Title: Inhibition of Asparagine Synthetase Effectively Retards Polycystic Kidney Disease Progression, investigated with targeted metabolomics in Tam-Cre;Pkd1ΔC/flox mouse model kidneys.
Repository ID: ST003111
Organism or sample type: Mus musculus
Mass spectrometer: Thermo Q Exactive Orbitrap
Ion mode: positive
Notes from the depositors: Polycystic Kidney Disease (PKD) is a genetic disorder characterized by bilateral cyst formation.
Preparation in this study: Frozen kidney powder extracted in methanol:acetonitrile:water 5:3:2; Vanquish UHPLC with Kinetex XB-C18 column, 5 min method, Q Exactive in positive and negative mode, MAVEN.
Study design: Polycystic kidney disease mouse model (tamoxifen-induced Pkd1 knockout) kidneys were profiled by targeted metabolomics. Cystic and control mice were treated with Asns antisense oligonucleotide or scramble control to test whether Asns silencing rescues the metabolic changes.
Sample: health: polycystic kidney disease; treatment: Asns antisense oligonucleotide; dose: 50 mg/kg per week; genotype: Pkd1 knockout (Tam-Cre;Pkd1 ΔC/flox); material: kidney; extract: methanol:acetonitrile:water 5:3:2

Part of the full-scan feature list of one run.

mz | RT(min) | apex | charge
598.837 | 0.63 | 2.1e6 | 1
734.812 | 0.63 | 2.0e6 | 1
566.889 | 0.63 | 2.0e6 | 1
718.838 | 0.63 | 1.8e6 | 1
258.899 | 0.64 | 6.7e6 | 1
122.925 | 0.64 | 5.3e6 | -
274.873 | 0.64 | 1.9e6 | -
190.912 | 0.64 | 1.9e6 | -
104.107 | 0.65 | 4.0e7 | 1
147.076 | 0.65 | 4.2e6 | -
164.008 | 0.65 | 2.4e6 | -
169.986 | 0.65 | 2.1e6 | -
348.079 | 0.65 | 2.0e6 | -
296.066 | 0.65 | 3.4e7 | 1
206.055 | 0.65 | 6.5e6 | 1
203.150 | 0.65 | 4.7e6 | -
238.045 | 0.65 | 3.5e6 | -
142.026 | 0.65 | 3.1e6 | -
169.058 | 0.65 | 2.6e6 | -
137.071 | 0.65 | 2.4e6 | -
222.029 | 0.65 | 2.4e6 | -
203.053 | 0.65 | 2.1e6 | -
427.088 | 0.65 | 2.0e6 | -
162.112 | 0.66 | 1.0e8 | 1
280.092 | 0.66 | 6.4e7 | 1
147.076 | 0.66 | 2.1e7 | 1
90.055 | 0.66 | 1.7e7 | 1
148.004 | 0.66 | 1.1e7 | 1
114.066 | 0.66 | 7.7e6 | -
151.144 | 0.66 | 7.7e6 | -
134.045 | 0.66 | 7.3e6 | 1
537.195 | 0.66 | 6.6e6 | -
441.176 | 0.66 | 6.1e6 | 1
405.107 | 0.66 | 2.4e6 | -
76.039 | 0.66 | 2.1e6 | -
258.110 | 0.66 | 3.8e8 | 1
148.060 | 0.66 | 5.8e7 | 1
184.073 | 0.66 | 3.5e7 | 1
118.061 | 0.66 | 1.8e7 | 1
126.022 | 0.66 | 1.6e7 | 1
118.086 | 0.66 | 1.3e7 | -
515.213 | 0.66 | 1.3e7 | 1
120.066 | 0.66 | 1.2e7 | 1
130.050 | 0.66 | 1.1e7 | 1
216.063 | 0.66 | 4.3e6 | 1
102.055 | 0.66 | 3.2e6 | -
530.121 | 0.66 | 2.4e6 | -
110.027 | 0.66 | 2.1e6 | -
176.103 | 0.66 | 2.1e6 | -
398.033 | 0.66 | 1.8e6 | -
523.104 | 0.66 | 1.6e6 | -
193.155 | 0.66 | 2.1e7 | 1
119.090 | 0.66 | 6.0e6 | 1
251.037 | 0.66 | 4.3e6 | -
279.191 | 0.66 | 2.3e6 | -
235.165 | 0.67 | 2.2e7 | 1
249.156 | 0.67 | 7.1e6 | -
146.118 | 0.67 | 2.6e6 | -
116.071 | 0.67 | 5.5e6 | 1
332.562 | 0.68 | 1.8e7 | 2
664.117 | 0.68 | 8.7e6 | 1
159.051 | 0.68 | 2.8e6 | -
121.072 | 0.68 | 2.3e6 | -
204.123 | 0.69 | 1.8e8 | 1
308.091 | 0.69 | 1.3e8 | 1
118.086 | 0.69 | 5.9e7 | -
307.083 | 0.69 | 4.5e7 | 2
348.070 | 0.69 | 4.2e7 | 1
182.081 | 0.69 | 3.2e7 | 1
218.139 | 0.69 | 1.6e7 | 1
162.076 | 0.69 | 1.3e7 | 1
613.159 | 0.69 | 1.0e7 | 1
268.104 | 0.69 | 9.0e6 | 1
230.096 | 0.69 | 7.8e6 | 1
229.155 | 0.69 | 6.3e6 | 1
134.027 | 0.69 | 5.5e6 | -
192.159 | 0.69 | 4.8e6 | -
349.054 | 0.69 | 4.7e6 | 1
160.133 | 0.69 | 3.8e6 | -
297.144 | 0.69 | 3.5e6 | -
262.165 | 0.69 | 3.4e6 | -
123.055 | 0.69 | 3.1e6 | 1
322.107 | 0.69 | 2.9e6 | -
102.128 | 0.69 | 2.9e6 | -
191.048 | 0.69 | 2.4e6 | -
364.065 | 0.69 | 2.3e6 | 1
292.202 | 0.69 | 2.2e6 | -
146.092 | 0.69 | 2.1e6 | -
144.102 | 0.69 | 2.0e6 | -
241.155 | 0.69 | 1.9e6 | -
130.086 | 0.69 | 1.9e6 | -
269.088 | 0.69 | 1.8e6 | -
290.135 | 0.69 | 1.8e6 | 1
158.118 | 0.69 | 1.6e6 | -
147.044 | 0.69 | 1.6e6 | -
132.102 | 0.69 | 9.7e7 | 1
166.086 | 0.69 | 4.1e7 | 1
72.081 | 0.69 | 6.7e6 | -
165.055 | 0.69 | 5.7e6 | 1
120.081 | 0.69 | 5.1e6 | 1
248.149 | 0.69 | 4.3e6 | -
232.154 | 0.69 | 3.8e6 | 1
130.050 | 0.69 | 2.6e6 | -
118.086 | 0.70 | 3.4e7 | -
205.097 | 0.70 | 3.4e6 | 1
188.071 | 0.70 | 2.4e6 | -
98.984 | 0.70 | 7.5e6 | -
118.086 | 0.71 | 1.7e7 | -
235.165 | 0.71 | 2.5e6 | 1
98.984 | 0.71 | 8.7e6 | -
98.984 | 0.73 | 7.8e6 | -
98.984 | 0.75 | 6.6e6 | -
98.512 | 0.81 | 3.0e6 | -
89.507 | 0.81 | 1.6e6 | -
308.091 | 0.87 | 1.2e7 | 1
307.083 | 0.88 | 6.9e6 | 2
182.081 | 0.88 | 7.8e6 | 1
132.102 | 0.88 | 4.2e6 | -
268.104 | 0.88 | 3.4e6 | 1
89.507 | 0.89 | 1.6e6 | -
132.102 | 0.91 | 9.6e6 | -
98.512 | 0.91 | 3.4e6 | -
86.097 | 0.91 | 1.8e6 | -
172.977 | 0.92 | 2.6e6 | -
98.512 | 0.93 | 3.4e6 | -
132.102 | 0.94 | 1.3e7 | 1
86.097 | 0.94 | 2.1e6 | 1
99.512 | 0.94 | 1.6e6 | -
89.507 | 0.97 | 1.7e6 | -
98.512 | 0.99 | 3.6e6 | -
89.507 | 1.01 | 1.8e6 | -
99.512 | 1.02 | 1.7e6 | -
132.102 | 1.03 | 9.5e6 | -
89.507 | 1.06 | 1.8e6 | -
99.512 | 1.07 | 1.7e6 | -
89.507 | 1.09 | 1.9e6 | -
99.512 | 1.13 | 1.7e6 | -
98.512 | 1.14 | 3.6e6 | -
98.512 | 1.16 | 3.8e6 | -
89.507 | 1.16 | 2.0e6 | -
98.512 | 1.20 | 3.9e6 | -
89.507 | 1.20 | 2.0e6 | -
99.512 | 1.20 | 1.8e6 | -
98.512 | 1.21 | 3.8e6 | -
89.507 | 1.22 | 1.9e6 | -
166.086 | 1.25 | 4.7e6 | -
158.961 | 1.25 | 3.9e6 | -
99.512 | 1.25 | 1.8e6 | -
98.512 | 1.26 | 3.8e6 | -
98.512 | 1.29 | 3.9e6 | -
98.512 | 1.30 | 3.7e6 | -
99.512 | 1.38 | 1.9e6 | -
98.512 | 1.39 | 3.7e6 | -
89.507 | 1.39 | 1.8e6 | -
166.086 | 1.43 | 6.1e6 | -
99.512 | 1.43 | 1.8e6 | -
98.512 | 1.48 | 3.6e6 | -
89.507 | 1.48 | 1.7e6 | -
89.507 | 1.50 | 1.9e6 | -
99.512 | 1.50 | 1.8e6 | -
98.512 | 1.54 | 3.7e6 | -
98.512 | 1.56 | 3.4e6 | -
99.512 | 1.56 | 1.7e6 | -
89.507 | 1.57 | 1.8e6 | -
99.512 | 1.59 | 1.7e6 | -
98.512 | 1.59 | 3.3e6 | -
89.507 | 1.63 | 1.6e6 | -
158.961 | 1.66 | 4.8e6 | -
99.512 | 1.66 | 1.8e6 | -
99.512 | 1.68 | 1.7e6 | -
186.956 | 1.70 | 1.9e6 | -
89.507 | 1.72 | 1.6e6 | -
158.961 | 1.74 | 4.0e6 | -
89.507 | 1.75 | 1.7e6 | -
298.097 | 1.76 | 6.8e6 | 1
239.149 | 1.76 | 2.6e6 | 1
261.131 | 1.76 | 2.2e6 | 1
299.161 | 1.76 | 2.1e6 | 2
176.074 | 1.77 | 1.6e6 | 1
205.097 | 1.77 | 2.1e7 | 1
188.071 | 1.77 | 1.5e7 | 1
291.163 | 1.77 | 1.1e7 | 2
276.158 | 1.77 | 8.6e6 | 2
98.512 | 1.77 | 4.3e6 | -
261.144 | 1.77 | 2.9e6 | 1
306.168 | 1.77 | 2.5e6 | 2
305.157 | 1.78 | 2.2e6 | 1
300.202 | 1.78 | 2.4e6 | 1
283.175 | 1.78 | 2.1e6 | 1
206.045 | 1.79 | 2.2e6 | 1
344.228 | 1.79 | 2.4e6 | 1
388.254 | 1.80 | 2.3e6 | 1
98.512 | 1.80 | 4.2e6 | -
432.280 | 1.80 | 1.9e6 | 1
210.135 | 1.80 | 3.0e6 | -
476.307 | 1.80 | 1.9e6 | 1
564.359 | 1.81 | 1.6e6 | 1
241.204 | 1.82 | 5.3e6 | 2
114.092 | 1.82 | 1.7e6 | -
260.186 | 1.82 | 1.9e6 | 1
110.020 | 1.84 | 4.5e6 | -
180.065 | 1.84 | 4.5e6 | 1
98.512 | 1.84 | 5.3e6 | -
111.020 | 1.84 | 4.1e6 | -
374.254 | 1.84 | 1.6e6 | 1
342.264 | 1.85 | 5.0e6 | 1
194.081 | 1.85 | 2.5e6 | 1
204.105 | 1.85 | 1.6e6 | 1
331.205 | 1.87 | 3.5e6 | 1
520.340 | 1.87 | 6.3e6 | 1
89.507 | 1.88 | 3.0e6 | -
111.020 | 1.89 | 6.8e6 | -
98.512 | 1.89 | 5.6e6 | -
414.337 | 1.89 | 3.8e6 | 1
246.243 | 1.90 | 3.5e6 | 1
115.075 | 1.90 | 3.3e6 | 1
80.050 | 1.90 | 3.0e6 | -
274.184 | 1.91 | 2.1e6 | 1
403.233 | 1.91 | 3.4e6 | 1
110.020 | 1.93 | 7.7e6 | -
99.512 | 1.93 | 1.8e6 | -
185.115 | 1.94 | 3.1e6 | 1
163.133 | 1.94 | 2.0e6 | 1
154.990 | 1.94 | 1.6e6 | 1
111.020 | 1.94 | 7.8e6 | -
109.101 | 1.94 | 3.7e6 | 1
127.112 | 1.94 | 1.8e6 | 1
111.020 | 1.96 | 8.0e6 | -
112.018 | 1.96 | 3.4e6 | -
110.020 | 1.97 | 7.8e6 | -
274.274 | 1.97 | 1.0e7 | 1
301.285 | 1.97 | 4.6e6 | 1
230.248 | 1.98 | 2.4e6 | 1
496.340 | 1.99 | 2.2e7 | 1
226.180 | 1.99 | 3.5e6 | 1
244.191 | 1.99 | 3.5e6 | 1
288.253 | 1.99 | 4.6e6 | 1
110.020 | 2.01 | 7.1e6 | -
80.050 | 2.01 | 5.4e6 | -
344.280 | 2.01 | 2.1e6 | 1
230.248 | 2.02 | 1.3e7 | 1
429.217 | 2.02 | 1.2e7 | 1
298.274 | 2.02 | 5.0e6 | 1
343.286 | 2.02 | 1.7e6 | 2
703.575 | 2.02 | 8.2e6 | 1
343.295 | 2.03 | 7.8e6 | 1
80.050 | 2.03 | 6.0e6 | -
370.295 | 2.03 | 2.3e6 | 1
111.020 | 2.04 | 7.3e6 | -
80.050 | 2.04 | 6.1e6 | -
522.356 | 2.04 | 3.5e6 | 1
246.152 | 2.05 | 5.1e6 | 1
331.248 | 2.05 | 2.7e6 | 1
396.311 | 2.06 | 2.4e6 | 1
329.316 | 2.06 | 1.7e6 | 1
793.594 | 2.06 | 4.9e6 | -
758.570 | 2.07 | 7.9e6 | -
524.371 | 2.07 | 2.3e7 | 1
496.340 | 2.07 | 1.2e8 | 1
518.322 | 2.07 | 3.9e6 | 1
296.146 | 2.07 | 2.2e6 | 2
792.590 | 2.08 | 9.7e6 | -
300.290 | 2.08 | 9.3e6 | 1
759.573 | 2.08 | 3.8e6 | -
734.570 | 2.08 | 3.5e6 | -
416.337 | 2.08 | 2.7e6 | 1
786.601 | 2.08 | 2.5e6 | -
282.279 | 2.08 | 2.1e6 | 1
782.570 | 2.08 | 1.1e7 | 1
80.050 | 2.08 | 7.5e6 | -
760.586 | 2.08 | 3.4e6 | 1
372.311 | 2.09 | 9.1e6 | 1
228.196 | 2.09 | 4.7e6 | 1
98.512 | 2.10 | 2.9e6 | -
387.180 | 2.11 | 2.5e6 | 1
442.353 | 2.11 | 1.7e6 | 1
304.300 | 2.11 | 2.7e8 | 1
163.112 | 2.11 | 3.7e6 | 1
85.076 | 2.11 | 3.1e6 | -
398.326 | 2.11 | 5.4e6 | 1
258.279 | 2.11 | 3.1e6 | 1
448.342 | 2.13 | 6.1e6 | 1
80.050 | 2.14 | 8.3e6 | -
110.020 | 2.14 | 5.5e6 | -
790.539 | 2.14 | 1.6e6 | -
424.342 | 2.15 | 1.7e7 | 1
522.356 | 2.15 | 6.5e6 | 1
260.168 | 2.15 | 1.9e6 | 1
806.570 | 2.15 | 2.0e7 | 1
85.076 | 2.16 | 5.3e6 | -
80.050 | 2.16 | 8.6e6 | -
158.154 | 2.16 | 6.0e6 | 1
415.212 | 2.17 | 1.7e6 | 1
110.020 | 2.18 | 4.8e6 | -
83.061 | 2.18 | 4.5e6 | -
113.071 | 2.18 | 2.7e6 | -
80.050 | 2.19 | 8.9e6 | -
140.082 | 2.19 | 1.6e6 | -
80.050 | 2.20 | 8.8e6 | -
179.107 | 2.20 | 2.5e6 | 1
124.087 | 2.21 | 3.1e6 | -
400.342 | 2.23 | 1.8e7 | 1
83.061 | 2.23 | 6.1e6 | 1
110.020 | 2.23 | 3.6e6 | -
83.061 | 2.24 | 7.9e6 | 1
85.076 | 2.24 | 7.5e6 | 1
288.253 | 2.24 | 6.1e6 | 1
113.071 | 2.24 | 3.6e6 | -
170.096 | 2.25 | 1.9e6 | 1
110.020 | 2.25 | 4.7e6 | -
113.071 | 2.26 | 4.8e6 | -
124.087 | 2.26 | 4.5e6 | -
140.082 | 2.26 | 1.9e6 | -
195.102 | 2.27 | 6.2e6 | 1
332.331 | 2.28 | 5.0e7 | 1
426.358 | 2.28 | 9.8e6 | 1
110.020 | 2.28 | 5.8e6 | -
98.512 | 2.28 | 2.6e6 | -
268.300 | 2.28 | 2.4e6 | 1
111.020 | 2.28 | 2.0e6 | -
81.045 | 2.29 | 2.0e6 | -
80.050 | 2.30 | 1.3e7 | -
74.096 | 2.30 | 1.6e6 | -
98.512 | 2.31 | 1.8e6 | -
80.050 | 2.33 | 1.0e7 | -
502.293 | 2.33 | 2.2e6 | 1
80.050 | 2.34 | 1.3e7 | -
110.020 | 2.34 | 4.9e6 | -
796.542 | 2.34 | 1.6e6 | 1
752.516 | 2.35 | 3.5e6 | 1
708.490 | 2.36 | 8.0e6 | 1
713.445 | 2.36 | 2.3e6 | 1
664.463 | 2.36 | 1.0e7 | 1
669.419 | 2.36 | 3.1e6 | 1
395.363 | 2.36 | 2.5e6 | 1
80.050 | 2.37 | 1.4e7 | -
396.332 | 2.37 | 3.1e6 | 1
401.287 | 2.37 | 2.8e6 | 1
620.437 | 2.37 | 1.3e7 | 1
113.071 | 2.37 | 3.8e6 | -
625.392 | 2.37 | 3.5e6 | 1
576.411 | 2.38 | 2.5e7 | 1
581.366 | 2.38 | 6.9e6 | 1
357.261 | 2.38 | 5.5e6 | 1
352.306 | 2.38 | 5.2e6 | 1
335.279 | 2.38 | 2.3e6 | 1
313.235 | 2.38 | 2.1e6 | 1
532.384 | 2.38 | 3.8e7 | 1
537.340 | 2.38 | 1.5e7 | 1
83.061 | 2.38 | 8.3e6 | -
478.322 | 2.38 | 2.4e6 | 1
560.416 | 2.38 | 1.7e6 | 1
488.358 | 2.39 | 2.6e7 | 1
493.314 | 2.39 | 1.9e7 | 1
140.082 | 2.39 | 2.3e6 | 1
516.390 | 2.39 | 1.9e6 | 1
399.251 | 2.39 | 1.8e6 | 1
449.287 | 2.39 | 1.8e7 | 1
472.363 | 2.39 | 2.4e6 | 1
444.332 | 2.40 | 2.0e7 | 1
405.261 | 2.40 | 1.3e7 | 1
400.306 | 2.40 | 1.2e7 | 1
356.280 | 2.40 | 4.3e6 | 1
361.235 | 2.40 | 3.8e6 | 1
428.337 | 2.40 | 2.2e6 | 1
383.279 | 2.40 | 1.8e6 | 1
85.076 | 2.41 | 6.6e6 | 1
81.045 | 2.41 | 4.4e6 | -
124.087 | 2.41 | 5.0e6 | -
99.055 | 2.41 | 2.6e6 | -
80.050 | 2.42 | 1.3e7 | -
85.076 | 2.42 | 5.5e6 | 1
326.378 | 2.42 | 3.0e6 | 1
83.061 | 2.43 | 4.6e6 | -
80.050 | 2.44 | 1.6e7 | -
110.020 | 2.44 | 3.7e6 | -
113.071 | 2.45 | 3.0e6 | -
284.331 | 2.46 | 2.9e6 | -
80.050 | 2.46 | 1.6e7 | -
81.045 | 2.47 | 2.4e6 | -
85.076 | 2.47 | 4.3e6 | -
80.050 | 2.49 | 1.7e7 | -
83.061 | 2.51 | 3.8e6 | -
85.076 | 2.52 | 5.2e6 | -
83.061 | 2.52 | 5.4e6 | -
110.020 | 2.52 | 3.4e6 | -
80.050 | 2.53 | 1.8e7 | -
80.050 | 2.54 | 1.8e7 | -
113.071 | 2.55 | 2.9e6 | -
80.050 | 2.55 | 1.7e7 | -
428.373 | 2.56 | 1.9e6 | 1
110.020 | 2.57 | 3.0e6 | -
83.061 | 2.58 | 4.8e6 | -
85.076 | 2.59 | 6.3e6 | -
81.045 | 2.59 | 3.9e6 | -
113.071 | 2.59 | 3.2e6 | -
80.050 | 2.61 | 1.6e7 | 1
110.020 | 2.61 | 3.0e6 | -
80.050 | 2.61 | 2.0e7 | 1
80.050 | 2.62 | 1.6e7 | 1
